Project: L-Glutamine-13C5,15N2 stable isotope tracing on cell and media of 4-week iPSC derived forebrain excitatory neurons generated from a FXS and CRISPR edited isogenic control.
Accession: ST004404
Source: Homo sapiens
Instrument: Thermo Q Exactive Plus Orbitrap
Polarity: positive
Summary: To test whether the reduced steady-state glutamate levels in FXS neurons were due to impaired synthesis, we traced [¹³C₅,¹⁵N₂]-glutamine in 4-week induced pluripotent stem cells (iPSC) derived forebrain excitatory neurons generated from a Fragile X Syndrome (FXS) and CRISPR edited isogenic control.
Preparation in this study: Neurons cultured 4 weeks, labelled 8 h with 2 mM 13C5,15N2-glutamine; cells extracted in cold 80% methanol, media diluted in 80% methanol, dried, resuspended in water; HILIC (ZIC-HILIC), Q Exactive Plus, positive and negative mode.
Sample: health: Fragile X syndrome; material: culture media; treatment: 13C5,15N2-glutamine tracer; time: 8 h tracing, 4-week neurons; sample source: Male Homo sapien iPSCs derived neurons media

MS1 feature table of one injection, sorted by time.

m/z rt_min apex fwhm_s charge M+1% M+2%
209.165 16.13 3.9e4 12 - - -
172.146 16.13 3.8e4 19 - - -
186.149 16.16 6.2e4 61 - - -
184.133 16.16 6.0e4 190 - - -
272.186 16.16 6.0e4 164 - - -
146.926 16.16 4.6e4 12 - - -
306.871 16.16 4.6e4 7 - - -
78.956 16.16 4.4e4 10 - - -
237.196 16.16 4.2e4 23 - - -
193.108 16.16 4.1e4 17 - - -
119.040 16.18 5.4e4 106 - - -
209.190 16.18 4.9e4 23 - - -
201.160 16.18 4.4e4 17 - - -
227.164 16.18 3.5e4 20 - - -
296.926 16.20 1.2e5 48 - - -
308.886 16.20 7.2e4 33 - - -
184.920 16.20 6.7e4 35 - - -
292.142 16.20 5.8e4 26 - - -
174.149 16.20 4.5e4 32 - - -
340.268 16.20 4.5e4 17 - - -
159.077 16.20 4.2e4 23 - - -
187.945 16.20 3.7e4 9 - - -
186.912 16.23 2.7e5 42 - - -
226.937 16.23 2.3e5 38 - - -
250.892 16.23 1.2e5 16 - - -
133.076 16.23 5.2e4 33 - - -
160.965 16.23 5.2e4 42 - - -
238.180 16.23 4.7e4 97 - - -
226.904 16.25 2.6e5 30 - - -
292.908 16.25 1.7e5 25 - - -
204.923 16.25 1.3e5 29 - - -
268.893 16.25 7.7e4 36 - - -
168.123 16.25 7.0e4 180 - - -
218.949 16.25 6.4e4 35 - - -
135.081 16.25 5.3e4 168 - - -
181.122 16.25 5.1e4 130 - - -
101.035 16.25 3.8e4 10 - - -
398.873 16.28 8.0e4 22 - - -
332.901 16.28 8.0e4 12 - - -
464.844 16.28 7.5e4 12 - - -
332.869 16.28 7.4e4 13 - - -
374.857 16.28 5.9e4 13 - - -
183.102 16.28 4.7e4 44 - - -
266.897 16.30 2.0e5 15 - - -
358.880 16.30 8.6e4 13 - - -
164.107 16.30 5.1e4 71 - - -
356.856 16.30 5.0e4 10 - - -
114.105 16.30 4.8e4 25 - - -
147.068 16.30 4.2e4 29 - - -
83.050 16.32 4.3e4 12 - - -
126.103 16.32 3.5e4 10 - - -
72.083 16.35 7.0e4 22 - - -
185.165 16.37 4.2e4 19 - - -
180.138 16.40 4.7e4 30 - - -
